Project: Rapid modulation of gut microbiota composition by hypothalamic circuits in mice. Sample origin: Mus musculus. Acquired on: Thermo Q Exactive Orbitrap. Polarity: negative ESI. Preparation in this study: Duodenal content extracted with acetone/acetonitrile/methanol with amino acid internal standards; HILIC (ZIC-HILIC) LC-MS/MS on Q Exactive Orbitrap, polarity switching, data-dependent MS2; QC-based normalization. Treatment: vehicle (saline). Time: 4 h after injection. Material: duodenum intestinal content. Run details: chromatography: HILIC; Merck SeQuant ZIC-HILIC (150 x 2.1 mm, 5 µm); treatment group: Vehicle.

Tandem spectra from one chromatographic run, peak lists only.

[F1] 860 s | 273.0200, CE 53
Peak m/z	rel_int
68.9959	1000
91.9888	657
160.1042	562
169.9605	534
119.0581	513
77.0722	509
172.1144	496
89.0245	464
180.8148	456
97.0452	417

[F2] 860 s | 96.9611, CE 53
Peak m/z	rel_int
78.9594	1000
96.9611	628
79.9579	202
91.9897	43

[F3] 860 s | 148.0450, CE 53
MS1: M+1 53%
Peak m/z	rel_int
91.9927	1000
56.6740	676
58.0875	670
75.8378	646
53.5160	573

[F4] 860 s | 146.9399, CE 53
Peak m/z	rel_int
61.9884	1000
91.9904	21

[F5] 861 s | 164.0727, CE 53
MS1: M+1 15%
Peak m/z	rel_int
91.9896	1000
72.0094	771
104.9850	646
88.9466	583
97.0235	509

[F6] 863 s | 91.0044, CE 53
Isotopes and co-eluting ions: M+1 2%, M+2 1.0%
Peak m/z	rel_int
60.1054	1000
60.0135	905
57.5016	902

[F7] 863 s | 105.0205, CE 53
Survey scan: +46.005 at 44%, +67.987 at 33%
Peak m/z	rel_int
59.0138	1000
91.9896	236
91.9941	189
61.9963	146

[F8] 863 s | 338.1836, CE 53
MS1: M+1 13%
Peak m/z	rel_int
91.9905	1000
110.0738	700
50.0461	354
188.2269	352
81.0462	322
58.0218	301

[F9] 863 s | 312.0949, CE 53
Peak m/z	rel_int
134.0490	1000
134.0855	387
91.9920	386
306.1610	377
58.9856	301
77.0936	296
107.0375	284

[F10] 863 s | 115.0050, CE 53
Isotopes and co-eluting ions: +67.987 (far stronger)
Peak m/z	rel_int
77.3626	1000
59.0971	955
81.8318	858
66.5226	809

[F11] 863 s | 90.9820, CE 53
Peak m/z	rel_int
70.2716	1000
79.8380	928
66.5810	894
60.4512	866
57.3724	854
77.9995	853

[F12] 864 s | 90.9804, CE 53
Peak m/z	rel_int
73.1914	1000
61.4922	854

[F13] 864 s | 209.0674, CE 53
Peak m/z	rel_int
91.9942	1000
91.9885	894
88.0202	424
60.0466	358

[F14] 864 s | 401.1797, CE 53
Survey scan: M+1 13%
Peak m/z	rel_int
91.9900	1000
260.0905	344
336.2529	327
164.8874	307
378.2838	302
349.7000	301
385.8422	296
130.1503	293

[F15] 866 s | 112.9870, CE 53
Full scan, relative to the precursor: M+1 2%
Peak m/z	rel_int
68.9959	1000
112.9874	37

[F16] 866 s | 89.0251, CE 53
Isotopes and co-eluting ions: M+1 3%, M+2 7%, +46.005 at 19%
Peak m/z	rel_int
89.0251	1000
71.0140	44
59.9793	16
55.0017	15

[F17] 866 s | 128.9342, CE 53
Peak m/z	rel_int
84.9440	1000
71.4303	280
86.6507	279
91.9931	264
98.5720	258
54.4502	226

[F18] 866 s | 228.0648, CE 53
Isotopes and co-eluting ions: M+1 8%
Peak m/z	rel_int
78.9594	1000
184.2256	96
124.0088	96
114.6252	86
96.5593	83
57.1367	73

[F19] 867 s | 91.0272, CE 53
Peak m/z	rel_int
64.6216	1000
58.7463	983
78.1940	974
54.2100	803
51.4410	729

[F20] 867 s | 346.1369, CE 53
Peak m/z	rel_int
78.9595	1000
73.0410	823
320.3727	332
121.9831	306
76.0181	295
110.9949	291
300.9089	282
53.9768	280
87.0376	255
64.0721	249

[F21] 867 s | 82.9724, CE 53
Peak m/z	rel_int
51.1957	1000
57.2582	940
60.1271	937
50.2775	919

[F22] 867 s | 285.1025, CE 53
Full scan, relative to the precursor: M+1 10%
Peak m/z	rel_int
91.9885	1000
91.9935	995
285.1031	661
218.6150	576
84.2114	519
162.3941	502
219.5262	470
73.3083	467
59.5531	456
51.1243	418

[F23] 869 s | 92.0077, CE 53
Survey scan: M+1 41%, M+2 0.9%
Peak m/z	rel_int
70.3982	1000
54.0893	988
59.0954	924
54.0922	783

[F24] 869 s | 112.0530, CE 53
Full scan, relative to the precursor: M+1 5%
Peak m/z	rel_int
112.0532	1000
91.9911	33

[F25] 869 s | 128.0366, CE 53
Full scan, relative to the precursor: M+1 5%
Peak m/z	rel_int
128.0368	1000
91.9929	63
118.2247	48
116.1773	48
66.5408	47
97.7822	45
76.1646	45
54.9877	44
52.3683	41
59.1339	41

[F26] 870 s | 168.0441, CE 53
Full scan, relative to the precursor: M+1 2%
Peak m/z	rel_int
78.9594	1000
149.8618	22
139.0389	21

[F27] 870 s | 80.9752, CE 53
Peak m/z	rel_int
50.5891	1000

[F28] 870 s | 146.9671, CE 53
Peak m/z	rel_int
61.9883	1000
91.9921	305
70.3654	166
101.6582	143
54.8227	142

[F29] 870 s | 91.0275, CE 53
Peak m/z	rel_int
88.2800	1000
76.4466	904
58.5954	787

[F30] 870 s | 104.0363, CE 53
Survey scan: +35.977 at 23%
Peak m/z	rel_int
74.0250	1000
104.0364	490
72.0094	409
77.0546	240

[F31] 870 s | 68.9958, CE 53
Peak m/z	rel_int
56.6702	1000
56.6030	981
57.5848	963

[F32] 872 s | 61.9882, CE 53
Peak m/z	rel_int
61.9883	1000

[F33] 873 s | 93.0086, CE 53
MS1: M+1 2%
Peak m/z	rel_int
91.9899	1000
93.0102	493

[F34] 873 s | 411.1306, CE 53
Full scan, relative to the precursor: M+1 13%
Peak m/z	rel_int
78.9594	1000
226.9921	48
275.2091	47
162.0195	45
93.9708	43
170.8090	41

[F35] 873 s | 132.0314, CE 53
Peak m/z	rel_int
88.0410	1000
91.9893	446
91.9939	441
132.0322	377

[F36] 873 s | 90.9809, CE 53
Peak m/z	rel_int
54.9326	1000
81.3723	965
70.2724	933
68.5251	891
59.8794	856

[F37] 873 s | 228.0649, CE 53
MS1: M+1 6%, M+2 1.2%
Peak m/z	rel_int
68.9958	1000
78.9595	363
69.9993	326
80.9637	204
115.8913	116

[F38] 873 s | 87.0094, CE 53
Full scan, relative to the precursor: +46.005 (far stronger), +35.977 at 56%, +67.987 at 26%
Peak m/z	rel_int
87.0096	1000
73.9963	677
65.0782	642
51.4420	567

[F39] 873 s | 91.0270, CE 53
Peak m/z	rel_int
78.7449	1000
86.4442	940
61.1360	893
66.5518	874
58.0251	860
57.1380	796

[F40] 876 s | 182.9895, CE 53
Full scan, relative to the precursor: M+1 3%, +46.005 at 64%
Peak m/z	rel_int
68.9959	1000
112.9871	226

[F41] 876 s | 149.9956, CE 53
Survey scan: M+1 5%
Peak m/z	rel_int
91.9904	1000
136.6909	521
67.9766	504
51.8662	488
52.4428	478
52.2268	452
58.1322	447
75.6756	443
69.9172	436
82.1636	425

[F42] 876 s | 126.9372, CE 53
Peak m/z	rel_int
82.9465	1000
97.8852	336
85.7372	277
52.7351	240

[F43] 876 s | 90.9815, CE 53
Peak m/z	rel_int
51.3517	1000

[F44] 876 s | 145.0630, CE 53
Peak m/z	rel_int
91.9924	1000
110.2883	466
83.2668	457
89.7588	407
70.3339	395

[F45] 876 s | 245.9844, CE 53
Peak m/z	rel_int
61.9884	1000
234.9133	140
116.7941	119
89.5639	116
71.7436	114
79.0823	113
177.4268	113
67.7980	105

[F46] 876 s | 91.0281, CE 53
Peak m/z	rel_int
71.0303	1000
52.4415	993
64.5323	885

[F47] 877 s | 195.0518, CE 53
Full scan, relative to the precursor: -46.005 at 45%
Peak m/z	rel_int
91.9922	1000
75.0090	958
114.0238	811
149.8695	752
144.9333	715
62.8873	710
67.1004	675

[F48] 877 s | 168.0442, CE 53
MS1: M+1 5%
Peak m/z	rel_int
78.9594	1000
91.9912	401
143.1806	194
77.5143	184
57.5235	178
96.5772	171
56.3979	169

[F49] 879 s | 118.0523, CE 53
Peak m/z	rel_int
74.0251	1000
72.0093	396
118.0518	299
82.9909	252
70.9375	251

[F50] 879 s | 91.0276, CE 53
Peak m/z	rel_int
89.4805	1000
50.3227	836
75.1570	817
56.4495	771

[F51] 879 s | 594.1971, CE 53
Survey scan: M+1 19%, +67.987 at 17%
Peak m/z	rel_int
78.9595	1000
375.8916	151
78.9764	148
555.6962	147
385.0223	146
91.9920	139
59.9395	106

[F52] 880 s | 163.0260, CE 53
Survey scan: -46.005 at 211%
Peak m/z	rel_int
91.9902	1000
58.6822	646
65.5316	617

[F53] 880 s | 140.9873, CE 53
Peak m/z	rel_int
91.9917	1000
105.4370	765
118.7909	652

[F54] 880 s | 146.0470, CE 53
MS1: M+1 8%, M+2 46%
Peak m/z	rel_int
91.9902	1000
125.0181	535
69.9783	498
111.1348	489
55.9153	409

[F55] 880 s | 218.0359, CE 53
Peak m/z	rel_int
78.9596	1000
91.9909	824
189.2099	396
175.0804	382

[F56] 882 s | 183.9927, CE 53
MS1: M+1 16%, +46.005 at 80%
Peak m/z	rel_int
68.9959	1000
69.9994	473
113.9909	393
91.9916	343
112.9870	237
88.9284	199
60.0298	183

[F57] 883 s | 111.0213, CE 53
Peak m/z	rel_int
111.0221	1000
92.8584	822
78.9596	782
100.1352	678

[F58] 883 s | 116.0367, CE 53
Peak m/z	rel_int
74.0054	1000
73.3162	936
63.7334	856
56.7442	842
54.3110	826

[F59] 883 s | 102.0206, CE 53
Peak m/z	rel_int
91.9903	1000
80.3211	877
81.9758	875
86.6959	834
70.8090	791
52.6828	733
74.0833	658
50.6813	649

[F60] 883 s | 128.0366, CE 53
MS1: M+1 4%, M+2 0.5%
Peak m/z	rel_int
91.9898	1000
84.9438	836
84.1124	547
116.9749	474
